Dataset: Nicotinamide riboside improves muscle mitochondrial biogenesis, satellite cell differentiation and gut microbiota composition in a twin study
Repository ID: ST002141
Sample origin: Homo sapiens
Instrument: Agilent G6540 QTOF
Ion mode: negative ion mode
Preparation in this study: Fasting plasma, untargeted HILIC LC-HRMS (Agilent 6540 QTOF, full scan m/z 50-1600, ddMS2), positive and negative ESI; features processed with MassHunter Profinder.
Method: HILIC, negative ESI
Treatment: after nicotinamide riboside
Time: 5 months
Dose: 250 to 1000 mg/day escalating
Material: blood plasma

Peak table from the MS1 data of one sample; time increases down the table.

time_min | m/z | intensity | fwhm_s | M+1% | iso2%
5.01 | 500.995 | 1.2e3 | 26 | - | -
5.01 | 434.995 | 1.2e3 | 23 | - | -
5.01 | 332.997 | 1.2e3 | 29 | - | -
5.01 | 338.991 | 1.1e3 | 7 | - | -
5.01 | 667.001 | 1.1e3 | 34 | - | -
5.01 | 250.994 | 1.1e3 | 8 | - | -
5.01 | 518.990 | 1.0e3 | 4 | - | -
5.01 | 568.998 | 1.0e3 | 13 | - | -
5.01 | 460.994 | 1.0e3 | 24 | - | -
5.01 | 641.000 | 9.7e2 | 18 | - | -
5.01 | 765.002 | 9.6e2 | 19 | - | -
5.02 | 436.997 | 1.3e3 | 6 | - | -
5.02 | 348.994 | 1.3e3 | 23 | - | -
5.02 | 374.993 | 1.2e3 | 10 | - | -
5.02 | 240.992 | 1.2e3 | 10 | - | -
5.02 | 318.993 | 1.2e3 | 6 | - | -
5.02 | 452.996 | 1.2e3 | 10 | - | -
5.02 | 535.001 | 1.1e3 | 7 | - | -
5.02 | 316.989 | 1.0e3 | 22 | - | -
5.02 | 613.003 | 1.0e3 | 5 | - | -
5.02 | 590.993 | 1.0e3 | 23 | - | -
5.02 | 697.002 | 1.0e3 | 48 | - | -
5.02 | 322.991 | 9.9e2 | 15 | - | -
5.02 | 709.003 | 9.8e2 | 5 | - | -
5.02 | 567.001 | 9.5e2 | 7 | - | -
5.03 | 484.996 | 1.3e3 | 18 | - | -
5.03 | 286.991 | 1.2e3 | 10 | - | -
5.03 | 599.000 | 1.2e3 | 9 | - | -
5.03 | 258.999 | 1.1e3 | 13 | - | -
5.03 | 372.994 | 1.1e3 | 12 | - | -
5.03 | 560.997 | 1.1e3 | 59 | - | -
5.03 | 534.994 | 1.1e3 | 17 | - | -
5.03 | 304.991 | 1.1e3 | 12 | - | -
5.03 | 650.994 | 1.0e3 | 17 | - | -
5.03 | 444.982 | 1.0e3 | 4 | - | -
5.03 | 572.997 | 1.0e3 | 26 | - | -
5.03 | 480.992 | 1.0e3 | 25 | - | -
5.03 | 554.999 | 1.0e3 | 11 | - | -
5.03 | 685.003 | 1.0e3 | 18 | - | -
5.03 | 438.990 | 9.7e2 | 8 | - | -
5.03 | 452.923 | 9.6e2 | 16 | - | -
5.04 | 388.996 | 1.3e3 | 34 | - | -
5.04 | 316.948 | 1.2e3 | 10 | - | -
5.04 | 302.989 | 1.1e3 | 8 | - | -
5.04 | 518.999 | 1.1e3 | 6 | - | -
5.04 | 406.992 | 1.1e3 | 10 | - | -
5.04 | 342.988 | 1.1e3 | 9 | - | -
5.04 | 785.006 | 1.0e3 | 19 | - | -
5.04 | 552.997 | 1.0e3 | 10 | - | -
5.04 | 719.005 | 1.0e3 | 19 | - | -
5.04 | 725.003 | 9.6e2 | 4 | - | -
5.04 | 312.990 | 9.6e2 | 9 | - | -
5.05 | 564.997 | 1.4e3 | 25 | - | -
5.05 | 472.996 | 1.3e3 | 29 | - | -
5.05 | 470.993 | 1.3e3 | 13 | - | -
5.05 | 320.998 | 1.1e3 | 8 | - | -
5.05 | 542.997 | 1.0e3 | 12 | - | -
5.05 | 715.001 | 1.0e3 | 24 | - | -
5.05 | 510.993 | 9.9e2 | 17 | - | -
5.05 | 619.003 | 9.6e2 | 9 | - | -
5.06 | 548.999 | 1.2e3 | 23 | - | -
5.06 | 587.001 | 1.1e3 | 12 | - | -
5.06 | 618.994 | 1.1e3 | 7 | - | -
5.06 | 448.999 | 9.8e2 | 6 | - | -
5.08 | 362.987 | 1.3e3 | 6 | - | -
5.08 | 731.002 | 9.9e2 | 26 | - | -
5.09 | 524.993 | 1.2e3 | 12 | - | -
5.09 | 465.001 | 1.1e3 | 8 | - | -
5.09 | 630.998 | 9.8e2 | 11 | - | -
5.10 | 508.993 | 1.3e3 | 23 | - | -
5.10 | 454.997 | 1.3e3 | 35 | - | -
5.10 | 378.997 | 1.1e3 | 8 | - | -
5.14 | 102.957 | 1.3e3 | 30 | - | -
5.14 | 605.001 | 1.2e3 | 13 | - | -
5.14 | 500.989 | 1.2e3 | 6 | - | -
5.14 | 314.989 | 1.2e3 | 26 | - | -
5.14 | 580.992 | 1.0e3 | 10 | - | -
5.15 | 528.996 | 1.2e3 | 17 | - | -
5.15 | 680.997 | 1.1e3 | 24 | - | -
5.15 | 414.998 | 1.0e3 | 7 | - | -
5.17 | 514.997 | 1.2e3 | 18 | - | -
5.17 | 588.999 | 1.1e3 | 13 | - | -
5.17 | 506.997 | 1.0e3 | 12 | - | -
5.18 | 486.996 | 1.2e3 | 39 | - | -
5.18 | 614.996 | 1.1e3 | 18 | - | -
5.18 | 380.990 | 1.1e3 | 13 | - | -
5.18 | 672.999 | 1.0e3 | 21 | - | -
5.18 | 620.995 | 1.0e3 | 28 | - | -
5.18 | 412.986 | 9.6e2 | 5 | - | -
5.18 | 631.006 | 9.6e2 | 7 | - | -
5.19 | 324.992 | 1.5e3 | 25 | - | -
5.19 | 400.994 | 1.4e3 | 33 | - | -
5.19 | 1033.990 | 1.2e3 | 29 | - | -
5.19 | 462.994 | 1.2e3 | 16 | - | -
5.19 | 644.990 | 1.0e3 | 5 | - | -
5.19 | 288.996 | 9.8e2 | 18 | - | -
5.20 | 406.995 | 1.5e3 | 12 | - | -
5.20 | 480.998 | 1.2e3 | 6 | - | -
5.20 | 755.000 | 1.0e3 | 41 | - | -
5.20 | 428.997 | 1.0e3 | 6 | - | -
5.20 | 446.996 | 9.7e2 | 16 | - | -
5.21 | 306.997 | 1.6e3 | 10 | - | -
5.21 | 468.991 | 1.3e3 | 16 | - | -
5.21 | 292.991 | 1.3e3 | 7 | - | -
5.21 | 542.999 | 1.2e3 | 12 | - | -
5.21 | 354.993 | 1.2e3 | 17 | - | -
5.21 | 434.992 | 1.0e3 | 9 | - | -
5.21 | 568.993 | 1.0e3 | 8 | - | -
5.22 | 488.994 | 1.3e3 | 51 | - | -
5.22 | 338.996 | 1.3e3 | 17 | - | -
5.22 | 378.997 | 1.1e3 | 20 | - | -
5.23 | 438.994 | 1.3e3 | 10 | - | -
5.23 | 370.995 | 1.3e3 | 13 | - | -
5.23 | 240.991 | 1.2e3 | 6 | - | -
5.23 | 476.990 | 1.1e3 | 16 | - | -
5.23 | 532.997 | 1.1e3 | 33 | - | -
5.23 | 334.987 | 1.0e3 | 7 | - | -
5.23 | 552.993 | 1.0e3 | 15 | - | -
5.23 | 360.994 | 9.7e2 | 13 | - | -
5.24 | 418.994 | 1.4e3 | 56 | - | -
5.24 | 176.998 | 1.4e3 | 21 | - | -
5.24 | 518.998 | 1.4e3 | 21 | - | -
5.24 | 478.997 | 1.2e3 | 32 | - | -
5.24 | 342.991 | 1.1e3 | 7 | - | -
5.24 | 708.997 | 1.1e3 | 23 | - | -
5.24 | 664.999 | 1.0e3 | 52 | - | -
5.24 | 638.999 | 1.0e3 | 20 | - | -
5.24 | 611.001 | 1.0e3 | 16 | - | -
5.24 | 602.994 | 9.7e2 | 48 | - | -
5.24 | 746.997 | 9.5e2 | 38 | - | -
5.25 | 304.992 | 1.6e3 | 22 | - | -
5.25 | 322.998 | 1.3e3 | 7 | - | -
5.25 | 544.985 | 1.2e3 | 17 | - | -
5.25 | 494.989 | 1.2e3 | 4 | - | -
5.25 | 448.999 | 1.2e3 | 7 | - | -
5.25 | 404.996 | 1.2e3 | 33 | - | -
5.25 | 658.998 | 1.1e3 | 31 | - | -
5.25 | 640.996 | 1.0e3 | 21 | - | -
5.25 | 302.990 | 1.0e3 | 10 | - | -
5.25 | 572.994 | 1.0e3 | 18 | - | -
5.25 | 727.006 | 1.0e3 | 5 | - | -
5.27 | 341.001 | 1.5e3 | 10 | - | -
5.27 | 644.984 | 1.4e3 | 4 | - | -
5.27 | 433.001 | 1.3e3 | 8 | - | -
5.27 | 208.986 | 1.2e3 | 21 | - | -
5.27 | 524.992 | 1.2e3 | 6 | - | -
5.27 | 776.998 | 1.1e3 | 20 | - | -
5.27 | 744.986 | 1.1e3 | 10 | - | -
5.27 | 648.998 | 1.1e3 | 15 | - | -
5.27 | 721.003 | 1.0e3 | 9 | - | -
5.27 | 204.992 | 1.0e3 | 13 | - | -
5.27 | 729.006 | 1.0e3 | 37 | - | -
5.27 | 212.996 | 9.8e2 | 16 | - | -
5.28 | 564.996 | 1.5e3 | 14 | - | -
5.28 | 396.993 | 1.4e3 | 46 | - | -
5.28 | 480.992 | 1.4e3 | 15 | - | -
5.28 | 470.996 | 1.3e3 | 15 | - | -
5.28 | 562.996 | 1.3e3 | 38 | - | -
5.28 | 600.996 | 1.3e3 | 15 | - | -
5.28 | 508.992 | 1.2e3 | 16 | - | -
5.28 | 597.000 | 1.1e3 | 18 | - | -
5.28 | 668.999 | 1.1e3 | 21 | - | -
5.28 | 530.995 | 1.1e3 | 28 | - | -
5.28 | 520.997 | 1.1e3 | 12 | - | -
5.28 | 105.019 | 1.0e3 | 14 | - | -
5.28 | 412.992 | 9.8e2 | 5 | - | -
5.29 | 130.993 | 1.5e3 | 23 | - | -
5.29 | 218.989 | 1.5e3 | 28 | - | -
5.29 | 426.991 | 1.4e3 | 6 | - | -
5.29 | 456.995 | 1.4e3 | 36 | - | -
5.29 | 496.998 | 1.2e3 | 21 | - | -
5.29 | 550.999 | 1.2e3 | 13 | - | -
5.29 | 526.994 | 1.0e3 | 29 | - | -
5.29 | 424.988 | 1.0e3 | 20 | - | -
5.29 | 689.000 | 9.8e2 | 6 | - | -
5.30 | 180.988 | 1.5e3 | 21 | - | -
5.30 | 416.996 | 1.3e3 | 26 | - | -
5.30 | 362.993 | 1.2e3 | 16 | - | -
5.30 | 284.998 | 1.2e3 | 6 | - | -
5.30 | 699.000 | 1.1e3 | 43 | - | -
5.30 | 330.988 | 1.1e3 | 16 | - | -
5.30 | 272.989 | 1.0e3 | 9 | - | -
5.31 | 423.000 | 1.4e3 | 47 | - | -
5.31 | 340.996 | 1.4e3 | 4 | - | -
5.31 | 522.996 | 1.3e3 | 61 | - | -
5.31 | 654.997 | 1.2e3 | 18 | - | -
5.31 | 580.999 | 1.2e3 | 7 | - | -
5.31 | 586.998 | 1.2e3 | 7 | - | -
5.31 | 420.994 | 1.2e3 | 22 | - | -
5.31 | 606.996 | 1.1e3 | 6 | - | -
5.31 | 558.996 | 1.1e3 | 38 | - | -
5.31 | 300.998 | 1.1e3 | 5 | - | -
5.31 | 384.934 | 1.0e3 | 2 | - | -
5.31 | 520.992 | 9.6e2 | 10 | - | -
5.31 | 578.995 | 9.6e2 | 6 | - | -
5.32 | 373.001 | 1.4e3 | 7 | - | -
5.32 | 118.992 | 1.3e3 | 16 | - | -
5.32 | 452.995 | 1.3e3 | 26 | - | -
5.32 | 402.996 | 1.2e3 | 39 | - | -
5.32 | 320.999 | 1.1e3 | 15 | - | -
5.32 | 242.989 | 1.0e3 | 31 | - | -
5.33 | 555.000 | 1.3e3 | 21 | - | -
5.33 | 498.996 | 1.0e3 | 47 | - | -
5.34 | 181.061 | 1.4e3 | 9 | - | -
5.34 | 149.046 | 1.4e3 | 17 | - | -
5.34 | 630.995 | 1.2e3 | 33 | - | -
5.34 | 619.001 | 1.2e3 | 43 | - | -
5.34 | 567.001 | 1.1e3 | 7 | - | -
5.35 | 464.999 | 1.2e3 | 17 | - | -
5.35 | 544.992 | 1.2e3 | 7 | - | -
5.35 | 504.999 | 1.1e3 | 26 | - | -
5.35 | 298.995 | 1.1e3 | 4 | - | -
5.35 | 334.993 | 1.1e3 | 13 | - | -
5.35 | 414.999 | 1.1e3 | 3 | - | -
5.35 | 579.007 | 1.1e3 | 4 | - | -
5.35 | 513.002 | 1.1e3 | 4 | - | -
5.35 | 428.997 | 1.1e3 | 10 | - | -
5.35 | 107.035 | 1.0e3 | 17 | - | -
5.35 | 538.992 | 9.8e2 | 4 | - | -
5.35 | 651.003 | 9.8e2 | 14 | - | -
5.36 | 242.052 | 1.5e3 | 9 | - | -
5.36 | 380.991 | 1.3e3 | 14 | - | -
5.36 | 356.997 | 1.3e3 | 15 | - | -
5.36 | 570.996 | 1.2e3 | 24 | - | -
5.36 | 623.000 | 1.2e3 | 21 | - | -
5.36 | 292.992 | 1.1e3 | 6 | - | -
5.36 | 549.002 | 1.1e3 | 15 | - | -
5.36 | 596.995 | 1.0e3 | 13 | - | -
5.37 | 436.994 | 1.4e3 | 23 | - | -
5.37 | 568.999 | 1.3e3 | 19 | - | -
5.37 | 382.996 | 1.3e3 | 27 | - | -
5.37 | 661.002 | 1.1e3 | 42 | - | -
5.37 | 384.992 | 1.1e3 | 29 | - | -
5.37 | 587.003 | 1.1e3 | 12 | - | -
5.37 | 671.000 | 1.1e3 | 24 | - | -
5.38 | 502.996 | 1.4e3 | 18 | - | -
5.38 | 494.991 | 1.3e3 | 5 | - | -
5.38 | 550.991 | 1.1e3 | 6 | - | -
5.38 | 228.992 | 1.1e3 | 42 | - | -
5.38 | 609.000 | 1.0e3 | 8 | - | -
5.39 | 450.994 | 1.4e3 | 43 | - | -
5.39 | 240.992 | 1.3e3 | 5 | - | -
5.39 | 295.054 | 1.2e3 | 18 | - | -
5.39 | 322.992 | 1.1e3 | 6 | - | -
5.39 | 168.990 | 1.0e3 | 18 | - | -
5.39 | 574.997 | 1.0e3 | 26 | - | -
5.39 | 414.996 | 1.0e3 | 10 | - | -
5.39 | 601.000 | 9.6e2 | 7 | - | -
5.40 | 472.997 | 1.4e3 | 28 | - | -
5.40 | 254.990 | 1.4e3 | 10 | - | -
5.40 | 448.996 | 1.3e3 | 13 | - | -
5.40 | 615.003 | 1.1e3 | 12 | - | -
5.40 | 744.986 | 1.1e3 | 11 | - | -
5.40 | 687.002 | 1.0e3 | 26 | - | -
5.40 | 594.988 | 9.9e2 | 11 | - | -
5.41 | 332.997 | 1.4e3 | 21 | - | -
5.41 | 677.000 | 1.3e3 | 18 | - | -
5.41 | 274.993 | 1.2e3 | 19 | - | -
5.41 | 538.995 | 1.2e3 | 7 | - | -
5.41 | 634.995 | 1.1e3 | 23 | - | -
5.41 | 242.990 | 1.1e3 | 15 | - | -
5.41 | 669.008 | 1.0e3 | 9 | - | -
5.41 | 494.982 | 1.0e3 | 5 | - | -
5.41 | 256.988 | 9.8e2 | 9 | - | -
5.42 | 94.995 | 1.6e3 | 16 | - | -
5.42 | 262.993 | 1.4e3 | 24 | - | -
5.42 | 336.993 | 1.4e3 | 24 | - | -
5.42 | 338.997 | 1.2e3 | 6 | - | -
5.42 | 192.990 | 1.2e3 | 35 | - | -
5.42 | 314.993 | 1.1e3 | 13 | - | -
5.42 | 678.999 | 1.0e3 | 10 | - | -
5.42 | 460.997 | 9.8e2 | 25 | - | -
5.43 | 280.985 | 1.5e3 | 22 | - | -
5.43 | 444.982 | 1.4e3 | 13 | - | -
5.43 | 306.999 | 1.4e3 | 18 | - | -
5.43 | 374.993 | 1.3e3 | 10 | - | -
5.43 | 296.997 | 1.3e3 | 21 | - | -
5.43 | 557.001 | 1.2e3 | 8 | - | -
5.43 | 647.000 | 1.2e3 | 43 | - | -
5.43 | 636.996 | 1.2e3 | 6 | - | -
5.43 | 403.001 | 1.1e3 | 13 | - | -
5.43 | 354.992 | 1.1e3 | 8 | - | -
5.43 | 274.996 | 1.1e3 | 4 | - | -
5.43 | 775.007 | 1.0e3 | 54 | - | -
5.44 | 324.996 | 1.4e3 | 6 | - | -
5.44 | 516.998 | 1.3e3 | 32 | - | -
5.44 | 406.991 | 1.3e3 | 11 | - | -
5.44 | 484.995 | 1.2e3 | 20 | - | -
5.44 | 490.997 | 1.2e3 | 28 | - | -
5.44 | 552.998 | 1.1e3 | 6 | - | -
5.44 | 131.035 | 1.1e3 | 15 | - | -
5.44 | 258.998 | 1.1e3 | 24 | - | -
5.44 | 466.992 | 1.1e3 | 9 | - | -
5.45 | 468.995 | 1.4e3 | 12 | - | -
5.45 | 466.999 | 1.2e3 | 13 | - | -
5.45 | 737.003 | 1.2e3 | 6 | - | -
5.45 | 422.996 | 1.0e3 | 4 | - | -
5.45 | 384.937 | 9.8e2 | 9 | - | -
5.45 | 725.012 | 9.8e2 | 8 | - | -
5.46 | 500.997 | 1.2e3 | 42 | - | -
5.46 | 597.006 | 1.1e3 | 15 | - | -
5.46 | 360.992 | 1.0e3 | 18 | - | -
5.46 | 635.002 | 9.7e2 | 9 | - | -
5.47 | 632.999 | 1.3e3 | 42 | - | -
5.47 | 318.987 | 1.2e3 | 10 | - | -
5.47 | 590.997 | 1.1e3 | 4 | - | -
5.47 | 794.993 | 1.1e3 | 6 | - | -
5.47 | 382.993 | 1.1e3 | 7 | - | -
5.47 | 292.986 | 1.0e3 | 7 | - | -
5.48 | 540.994 | 1.2e3 | 81 | - | -
5.48 | 386.988 | 1.0e3 | 8 | - | -
5.49 | 576.996 | 1.1e3 | 22 | - | -
5.50 | 191.994 | 1.3e3 | 4 | - | -
5.50 | 644.997 | 1.0e3 | 4 | - | -
5.51 | 338.992 | 1.5e3 | 4 | - | -
5.51 | 424.994 | 1.1e3 | 7 | - | -
5.51 | 352.992 | 1.1e3 | 4 | - | -
5.51 | 711.998 | 1.0e3 | 3 | - | -
5.51 | 603.005 | 9.8e2 | 4 | - | -
5.52 | 372.991 | 9.8e2 | 6 | - | -
5.53 | 394.985 | 1.0e3 | 6 | - | -
5.56 | 578.994 | 1.0e3 | 9 | - | -
5.58 | 520.993 | 1.0e3 | 4 | - | -
5.58 | 526.998 | 9.6e2 | 15 | - | -
5.59 | 180.987 | 1.0e3 | 7 | - | -
5.60 | 390.994 | 1.0e3 | 7 | - | -
5.61 | 446.996 | 1.1e3 | 12 | - | -
5.63 | 316.948 | 1.6e3 | 6 | - | -
5.63 | 384.936 | 1.3e3 | 4 | - | -
5.63 | 312.992 | 9.8e2 | 6 | - | -
5.64 | 508.991 | 9.9e2 | 25 | - | -
5.65 | 554.998 | 1.1e3 | 10 | - | -
5.65 | 306.995 | 1.0e3 | 7 | - | -
5.65 | 685.002 | 1.0e3 | 23 | - | -
5.65 | 504.993 | 1.0e3 | 5 | - | -
5.65 | 464.996 | 9.8e2 | 6 | - | -
5.67 | 683.000 | 1.0e3 | 24 | - | -
5.67 | 484.993 | 1.0e3 | 5 | - | -
5.67 | 424.993 | 9.9e2 | 7 | - | -
5.67 | 661.006 | 9.8e2 | 6 | - | -
5.68 | 628.993 | 1.1e3 | 9 | - | -
5.68 | 521.000 | 1.1e3 | 12 | - | -
5.68 | 596.999 | 9.8e2 | 8 | - | -
5.69 | 687.000 | 1.0e3 | 9 | - | -
5.69 | 479.000 | 9.7e2 | 12 | - | -
5.69 | 637.008 | 9.6e2 | 9 | - | -
5.70 | 342.985 | 1.1e3 | 9 | - | -
5.70 | 416.993 | 1.0e3 | 25 | - | -
5.70 | 506.992 | 9.9e2 | 7 | - | -
5.70 | 399.000 | 9.8e2 | 9 | - | -
5.71 | 534.997 | 1.3e3 | 57 | - | -
5.71 | 466.998 | 1.1e3 | 9 | - | -
5.71 | 274.991 | 1.0e3 | 5 | - | -
5.71 | 316.992 | 1.0e3 | 4 | - | -
5.71 | 382.998 | 9.9e2 | 12 | - | -
5.71 | 226.995 | 9.7e2 | 12 | - | -
5.72 | 484.998 | 1.2e3 | 8 | - | -
5.72 | 470.997 | 1.0e3 | 9 | - | -
5.72 | 574.991 | 1.0e3 | 7 | - | -
5.72 | 354.985 | 1.0e3 | 8 | - | -
5.73 | 490.991 | 1.2e3 | 13 | - | -
5.73 | 636.996 | 1.1e3 | 27 | - | -
5.74 | 344.988 | 1.4e3 | 7 | - | -
5.74 | 315.041 | 1.3e3 | 17 | - | -
5.74 | 342.993 | 1.1e3 | 9 | - | -
5.74 | 370.995 | 1.0e3 | 15 | - | -
5.75 | 486.998 | 1.3e3 | 29 | - | -
5.76 | 663.000 | 1.2e3 | 41 | - | -
5.76 | 599.002 | 1.1e3 | 10 | - | -
5.76 | 240.990 | 1.0e3 | 5 | - | -
5.77 | 180.989 | 1.2e3 | 17 | - | -
5.77 | 336.994 | 1.1e3 | 16 | - | -
5.77 | 602.995 | 1.0e3 | 4 | - | -
5.77 | 389.001 | 1.0e3 | 10 | - | -
5.77 | 548.997 | 9.9e2 | 30 | - | -
5.77 | 474.997 | 9.9e2 | 4 | - | -
5.77 | 626.998 | 9.7e2 | 32 | - | -
5.78 | 501.000 | 1.2e3 | 6 | - | -
5.78 | 480.995 | 1.2e3 | 18 | - | -
5.78 | 673.002 | 1.1e3 | 12 | - | -
5.78 | 420.999 | 1.1e3 | 16 | - | -
5.78 | 286.993 | 1.0e3 | 10 | - | -
5.78 | 537.000 | 1.0e3 | 28 | - | -
5.79 | 482.996 | 1.3e3 | 54 | - | -
5.79 | 430.994 | 1.2e3 | 13 | - | -
5.79 | 292.987 | 1.1e3 | 35 | - | -
5.79 | 396.992 | 1.1e3 | 51 | - | -
5.79 | 488.994 | 1.1e3 | 18 | - | -
5.79 | 298.989 | 1.1e3 | 5 | - | -
5.79 | 654.999 | 1.0e3 | 19 | - | -
5.79 | 584.998 | 1.0e3 | 21 | - | -
5.79 | 542.998 | 9.9e2 | 23 | - | -
5.79 | 651.001 | 9.7e2 | 61 | - | -
5.79 | 470.991 | 9.7e2 | 2 | - | -
5.79 | 558.993 | 9.7e2 | 32 | - | -
5.81 | 422.997 | 1.4e3 | 35 | - | -
5.81 | 344.981 | 1.4e3 | 6 | - | -
5.81 | 450.994 | 1.4e3 | 14 | - | -
5.81 | 280.985 | 1.4e3 | 9 | - | -
5.81 | 298.993 | 1.4e3 | 7 | - | -
